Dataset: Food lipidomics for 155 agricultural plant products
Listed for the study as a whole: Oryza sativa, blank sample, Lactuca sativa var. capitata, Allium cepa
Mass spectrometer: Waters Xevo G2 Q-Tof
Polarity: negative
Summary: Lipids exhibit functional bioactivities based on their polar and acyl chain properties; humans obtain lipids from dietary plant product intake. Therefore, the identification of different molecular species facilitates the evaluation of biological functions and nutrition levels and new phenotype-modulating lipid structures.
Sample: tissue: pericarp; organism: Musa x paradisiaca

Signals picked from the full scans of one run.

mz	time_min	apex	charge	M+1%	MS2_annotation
1027.739	5.94	8.2e2	-	-
883.663	5.97	8.8e3	1	65
873.634	5.98	2.3e3	1	52
900.659	5.99	8.8e2	-	-
838.631	6.00	5.7e3	1	60
845.649	6.01	4.6e3	1	45
835.612	6.01	9.2e2	-	-
1087.750	6.02	9.4e2	1	76
826.633	6.04	2.4e4	1	44	PE 42:2, C47H90NO8P [M-H]-
517.462	6.06	5.8e4	1	39	C34H61O3-
857.652	6.06	5.9e3	1	60
580.462	6.06	2.0e3	-	-
847.630	6.06	1.7e3	1	67
677.441	6.08	1.5e3	1	31
712.646	6.12	4.7e3	1	46
729.638	6.12	2.0e3	1	59
702.617	6.12	1.5e3	-	-
732.630	6.12	1.2e3	-	-
695.465	6.12	8.2e2	-	-
742.660	6.13	1.6e3	-	-
871.656	6.13	1.2e3	1	51
873.666	6.14	8.4e2	-	-
1003.747	6.16	3.3e3	1	61
541.459	6.16	1.5e3	-	-
859.666	6.18	1.5e4	1	56
1029.768	6.19	1.3e3	-	-
849.638	6.20	2.7e3	1	66
876.659	6.22	1.3e3	-	-
827.645	6.22	8.3e2	-	-
876.649	6.24	9.9e2	-	-
852.650	6.24	4.8e3	1	58
1101.770	6.24	1.7e3	1	65
886.679	6.25	1.5e3	-	-
853.651	6.26	2.5e3	1	36
669.450	6.26	1.2e3	-	-
885.684	6.28	2.3e3	-	-
840.650	6.29	1.4e4	1	50	PE 43:2, C48H92NO8P [M-H]-
109.040	6.31	9.4e2	-	-
451.452	6.32	4.3e3	1	34
531.482	6.33	1.7e3	-	-
452.454	6.34	1.6e3	-	-
939.610	6.34	9.2e2	-	-
896.676	6.36	2.2e3	-	-
726.662	6.36	2.9e3	1	44
746.645	6.37	1.7e3	-	-
743.643	6.37	1.2e3	-	-
773.661	6.37	1.0e3	-	-
743.655	6.37	1.6e3	-	-
756.670	6.37	1.5e3	-	-
716.639	6.38	8.4e2	-	-
1005.761	6.40	6.2e3	1	74
897.696	6.42	9.5e2	-	-
555.478	6.43	6.9e3	1	41
897.716	6.44	9.7e2	1	82
695.466	6.45	9.3e2	-	-
873.678	6.48	1.1e3	1	41
866.660	6.49	1.3e3	1	63
180.839	6.50	1.4e3	-	-
854.665	6.54	1.2e4	1	59	PE 44:2, C49H94NO8P [M-H]-
885.685	6.54	1.6e3	1	35
693.446	6.54	8.4e2	1	18
545.494	6.60	3.4e3	1	42
180.840	6.60	1.3e3	-	-
741.678	6.60	1.2e3	-	-
1031.771	6.60	8.5e2	1	61
910.690	6.61	1.1e3	1	63
757.671	6.61	9.4e2	1	45
740.678	6.61	1.9e3	1	35
981.758	6.62	2.1e3	1	51
856.666	6.62	8.3e2	-	-
324.707	6.64	8.6e2	-	-
887.697	6.65	3.2e3	1	63
695.462	6.68	8.8e2	-	-
109.040	6.69	1.0e3	-	-
1007.784	6.71	1.0e3	-	-
669.449	6.72	1.4e3	1	41
695.472	6.72	9.9e2	-	-
178.841	6.73	2.7e3	-	-
158.975	6.73	1.8e3	1	14
100.933	6.74	2.1e3	-	-
671.464	6.75	2.2e3	-	-
1445.951	6.75	1.1e3	-	-
1447.950	6.75	1.1e3	-	-
868.681	6.78	3.9e3	-	-
1446.950	6.78	9.7e2	-	-
870.682	6.78	8.3e2	-	-
869.684	6.81	2.0e3	-	-
1034.801	6.82	1.4e3	-	-
1445.962	6.82	8.8e2	-	-
1033.791	6.83	2.0e3	-	-
924.706	6.84	1.8e3	-	-
199.805	6.84	8.9e2	-	-
479.485	6.87	1.4e3	-	-
925.733	6.88	1.9e3	1	42
863.622	6.90	8.2e2	1	28
669.452	6.90	1.4e3	-	-
195.810	6.90	9.6e2	-	-
862.621	6.91	9.2e2	-	-
583.510	6.92	3.6e3	-	-
584.512	6.94	1.3e3	-	-
669.448	6.95	1.0e3	-	-
882.702	6.97	1.4e3	-	-
1447.961	6.98	1.3e3	1	71
299.197	6.98	9.2e2	-	-
669.453	7.00	1.0e3	-	-
883.700	7.00	1.4e3	-	-
882.694	7.02	2.8e3	-	-
197.808	7.02	9.3e2	-	-
180.839	7.03	1.0e3	-	-
219.842	7.05	9.0e2	-	-
195.815	7.08	9.8e2	-	-
299.200	7.08	8.7e2	-	-
915.739	7.09	1.3e3	-	-
180.839	7.12	9.7e2	-	-
158.972	7.14	1.2e3	1	21
669.450	7.17	1.1e3	-	-
695.463	7.17	8.9e2	1	37
197.806	7.18	1.3e3	-	-
671.465	7.24	1.7e3	-	-
197.804	7.24	9.9e2	-	-
197.807	7.26	8.7e2	-	-
109.040	7.27	9.2e2	-	-
669.446	7.28	1.1e3	-	-
695.445	7.32	9.1e2	-	-
178.842	7.32	2.9e3	-	-
299.204	7.34	9.9e2	-	-
158.975	7.35	1.3e3	-	-
825.723	7.37	8.4e2	-	-
669.452	7.38	9.6e2	-	-
825.712	7.39	8.6e2	-	-
176.843	7.41	1.9e3	-	-
670.459	7.42	8.7e2	-	-
158.975	7.43	1.7e3	-	-
910.727	7.48	1.5e3	1	66
671.468	7.53	1.8e3	-	-
669.447	7.56	1.0e3	-	-
299.201	7.58	1.1e3	-	-
180.839	7.59	1.1e3	-	-
669.447	7.62	1.3e3	-	-
109.040	7.66	1.2e3	-	-
158.977	7.66	1.2e3	-	-
299.198	7.67	8.9e2	-	-
197.807	7.69	1.0e3	-	-
299.202	7.70	8.7e2	-	-
180.840	7.71	1.2e3	-	-
669.451	7.73	1.1e3	1	57
693.443	7.74	8.7e2	-	-
158.973	7.74	1.2e3	-	-
109.040	7.78	1.1e3	-	-
671.455	7.78	1.0e3	-	-
100.933	7.82	1.5e3	-	-
176.841	7.83	1.6e3	-	-
748.616	7.85	8.1e3	-	-
750.618	7.85	1.4e3	-	-
669.448	7.85	1.2e3	-	-
749.619	7.88	4.4e3	-	-
180.837	7.90	1.1e3	-	-
100.931	7.92	1.5e3	-	-
972.798	7.95	1.0e3	-	-
671.465	7.97	1.5e3	-	-
971.790	7.99	1.9e3	-	-
697.470	7.99	1.1e3	-	-
178.842	7.99	2.4e3	-	-
972.789	8.00	1.1e3	1	57
705.668	8.03	9.4e2	-	-
809.706	8.04	1.9e3	1	58
180.840	8.04	1.5e3	-	-
197.811	8.04	1.1e3	-	-
809.699	8.04	1.7e3	1	65
669.450	8.04	9.7e2	-	-
705.677	8.08	8.6e2	-	-
178.842	8.11	2.7e3	-	-
176.842	8.12	1.5e3	-	-
158.976	8.15	1.4e3	1	15
197.807	8.17	1.0e3	-	-
985.813	8.22	9.2e2	-	-
671.467	8.25	1.3e3	-	-
299.199	8.30	9.8e2	-	-
158.975	8.31	1.5e3	-	-
197.809	8.36	1.3e3	-	-
158.978	8.36	1.3e3	-	-
669.450	8.38	9.1e2	-	-
195.811	8.40	9.0e2	-	-
180.840	8.41	1.2e3	-	-
838.732	8.48	9.2e2	-	-
158.976	8.48	1.3e3	-	-
197.807	8.50	8.8e2	-	-
176.844	8.55	2.1e3	-	-
299.202	8.55	1.0e3	-	-
158.974	8.56	1.1e3	-	-
219.845	8.56	8.4e2	-	-
109.041	8.60	9.3e2	-	-
672.470	8.60	8.7e2	-	-
671.465	8.64	1.4e3	-	-
695.466	8.65	1.0e3	-	-
219.843	8.65	8.7e2	-	-
695.459	8.68	8.3e2	1	40
178.842	8.75	2.5e3	-	-
219.846	8.78	8.7e2	-	-
100.933	8.79	1.1e3	-	-
100.935	8.84	9.2e2	-	-
299.199	8.84	1.4e3	-	-
669.450	8.89	1.5e3	-	-
671.465	8.91	2.1e3	-	-
695.462	8.92	9.2e2	-	-
109.042	8.94	9.3e2	-	-
669.460	8.96	8.9e2	-	-
109.040	9.02	8.8e2	-	-
144.878	9.02	1.0e3	-	-
299.199	9.04	9.5e2	1	20
299.198	9.10	8.6e2	-	-
180.838	9.21	1.2e3	-	-
109.041	9.21	9.5e2	-	-
299.203	9.21	8.4e2	-	-
178.842	9.21	2.2e3	-	-
669.447	9.25	1.2e3	-	-
178.840	9.27	1.1e3	-	-
669.453	9.35	1.5e3	1	27
299.200	9.40	8.4e2	-	-
176.844	9.42	1.1e3	-	-
178.842	9.45	1.6e3	-	-
671.466	9.46	1.8e3	-	-
669.454	9.49	9.9e2	-	-
671.471	9.57	1.2e3	-	-
109.041	9.62	8.5e2	-	-
299.201	9.64	1.1e3	-	-
671.466	9.65	1.6e3	-	-
671.459	9.67	1.2e3	-	-
109.045	9.67	9.9e2	-	-
671.468	9.70	1.6e3	-	-
144.877	9.73	8.6e2	-	-
100.934	9.74	1.1e3	-	-
823.787	9.74	9.8e2	-	-
299.203	9.77	9.8e2	1	31
671.458	9.78	1.1e3	-	-
219.844	9.79	9.1e2	-	-
158.977	9.80	1.0e3	-	-
178.842	9.84	3.0e3	-	-
176.844	9.85	1.9e3	-	-
158.974	9.88	1.2e3	-	-
299.200	9.89	1.2e3	-	-
180.840	9.90	1.2e3	-	-
158.977	9.92	1.0e3	-	-
672.473	9.95	8.7e2	-	-
671.463	10.00	1.2e3	1	48
299.201	10.01	8.5e2	-	-
180.838	10.03	1.0e3	-	-
109.040	10.06	8.7e2	-	-
197.809	10.11	1.1e3	-	-
671.469	10.12	1.1e3	-	-
669.450	10.15	8.2e2	1	50
158.975	10.17	1.1e3	-	-
180.838	10.20	1.2e3	-	-
851.816	10.20	1.8e3	-	-
851.827	10.21	1.5e3	1	64
299.200	10.21	9.0e2	1	28
851.816	10.25	1.2e3	-	-
671.461	10.27	1.4e3	-	-
695.461	10.28	9.3e2	-	-
299.200	10.29	9.4e2	-	-
109.040	10.30	8.7e2	-	-
180.839	10.32	1.4e3	-	-
299.199	10.34	9.2e2	-	-
176.843	10.35	1.8e3	-	-
299.203	10.37	1.0e3	-	-
180.839	10.39	1.2e3	-	-
178.842	10.40	2.6e3	-	-
158.975	10.40	1.2e3	-	-
299.198	10.41	1.0e3	-	-
100.933	10.44	1.2e3	-	-
299.201	10.45	8.4e2	-	-
158.974	10.46	9.7e2	-	-
176.843	10.47	1.8e3	-	-
109.040	10.48	8.6e2	-	-
180.839	10.50	1.5e3	-	-
158.975	10.55	9.4e2	-	-
299.200	10.58	8.6e2	-	-
176.843	10.62	2.0e3	-	-
322.717	10.62	8.3e2	-	-
879.845	10.66	1.5e3	-	-
671.469	10.66	8.8e2	-	-
879.857	10.66	2.1e3	1	59
180.840	10.68	1.4e3	-	-
880.848	10.69	9.8e2	1	41
299.198	10.69	8.9e2	-	-
158.975	10.73	1.2e3	-	-
100.933	10.73	1.2e3	-	-
485.279	10.75	9.1e2	-	-
180.837	10.77	1.1e3	-	-
109.040	10.77	1.3e3	-	-
180.841	10.79	1.4e3	-	-
144.883	10.86	8.3e2	-	-
299.202	10.89	8.2e2	-	-
176.843	10.91	1.8e3	-	-
109.039	10.91	9.2e2	-	-
671.469	10.96	1.1e3	-	-
158.974	11.03	9.9e2	-	-
180.840	11.06	1.4e3	-	-
100.933	11.09	1.1e3	-	-
907.884	11.18	1.4e3	-	-
109.041	11.20	1.2e3	-	-
299.201	11.22	8.4e2	-	-
158.975	11.24	1.1e3	-	-
176.843	11.26	1.9e3	-	-
219.844	11.29	8.2e2	-	-
180.839	11.32	1.9e3	-	-
100.934	11.35	1.0e3	-	-
144.881	11.38	8.5e2	-	-
299.202	11.41	1.2e3	-	-
671.460	11.43	8.4e2	-	-
158.976	11.44	1.1e3	-	-
109.040	11.45	8.4e2	-	-
176.844	11.45	1.9e3	-	-
299.199	11.45	8.5e2	-	-
671.468	11.49	8.8e2	-	-
197.806	11.51	9.9e2	-	-
299.202	11.51	8.3e2	-	-
195.812	11.56	1.1e3	-	-
176.843	11.58	1.9e3	-	-
158.974	11.60	9.3e2	-	-
320.712	11.60	8.4e2	-	-
673.459	11.65	8.8e2	-	-
197.807	11.70	8.8e2	-	-
100.931	11.75	8.7e2	-	-
299.201	11.78	1.1e3	-	-
158.975	11.78	1.1e3	-	-
322.710	11.78	8.6e2	-	-
671.465	11.78	8.2e2	1	47
176.843	11.90	2.1e3	-	-
299.199	11.91	1.0e3	-	-
180.839	11.92	1.2e3	-	-
176.840	12.01	1.8e3	-	-
671.460	12.05	9.4e2	-	-
299.202	12.08	1.1e3	-	-
100.932	12.09	9.9e2	-	-
671.474	12.11	9.5e2	1	58
158.974	12.13	1.0e3	-	-
695.469	12.14	1.0e3	-	-
158.976	12.16	1.1e3	-	-
180.839	12.16	1.5e3	-	-
100.934	12.21	9.8e2	-	-
176.845	12.22	1.8e3	-	-
671.458	12.25	1.1e3	1	21
299.202	12.31	1.2e3	-	-
176.844	12.36	1.9e3	-	-
158.975	12.38	1.1e3	-	-
299.202	12.39	9.2e2	-	-
180.842	12.40	1.1e3	-	-
299.200	12.40	9.1e2	-	-
195.812	12.41	9.1e2	-	-
109.040	12.47	9.9e2	-	-
100.933	12.56	1.2e3	-	-
109.040	12.59	1.1e3	-	-
180.840	12.66	1.5e3	-	-
212.848	12.66	9.1e2	-	-
669.459	12.66	8.4e2	-	-
142.883	12.70	1.0e3	-	-
669.452	12.76	9.3e2	-	-
322.715	12.77	8.3e2	-	-
221.841	12.81	9.1e2	-	-
697.472	12.84	8.6e2	-	-
320.716	12.85	8.5e2	-	-
109.042	12.85	9.3e2	-	-
178.842	12.98	3.0e3	-	-
180.840	13.03	1.5e3	-	-
174.958	13.04	8.9e2	-	-
174.955	13.07	8.6e2	-	-
180.840	13.09	1.6e3	-	-
160.843	13.11	9.3e2	-	-
176.843	13.19	2.3e3	-	-
221.845	13.19	9.6e2	-	-
219.843	13.19	9.8e2	-	-
187.861	13.19	8.8e2	-	-
219.848	13.22	8.4e2	-	-
160.845	13.28	8.6e2	-	-
134.866	13.39	8.8e2	-	-
160.842	13.45	8.3e2	-	-
178.843	13.55	2.2e3	-	-
176.843	13.64	1.6e3	-	-
109.041	13.64	8.3e2	-	-
180.839	13.74	1.3e3	-	-
176.845	13.78	1.1e3	-	-
180.841	13.85	1.0e3	-	-
219.846	13.92	1.0e3	-	-
187.861	13.94	9.8e2	-	-
180.840	13.94	8.9e2	-	-
109.040	13.94	8.3e2	-	-
210.949	13.97	1.1e3	-	-
134.865	14.07	1.2e3	-	-
176.844	14.17	1.4e3	-	-
178.842	14.17	1.9e3	-	-
219.843	14.23	9.8e2	-	-
180.839	14.24	1.1e3	-	-
176.846	14.24	1.3e3	-	-
178.844	14.29	1.6e3	-	-
219.845	14.31	8.6e2	-	-
136.049	14.32	9.6e2	-	-
134.868	14.33	9.8e2	-	-
178.841	14.44	1.9e3	-	-
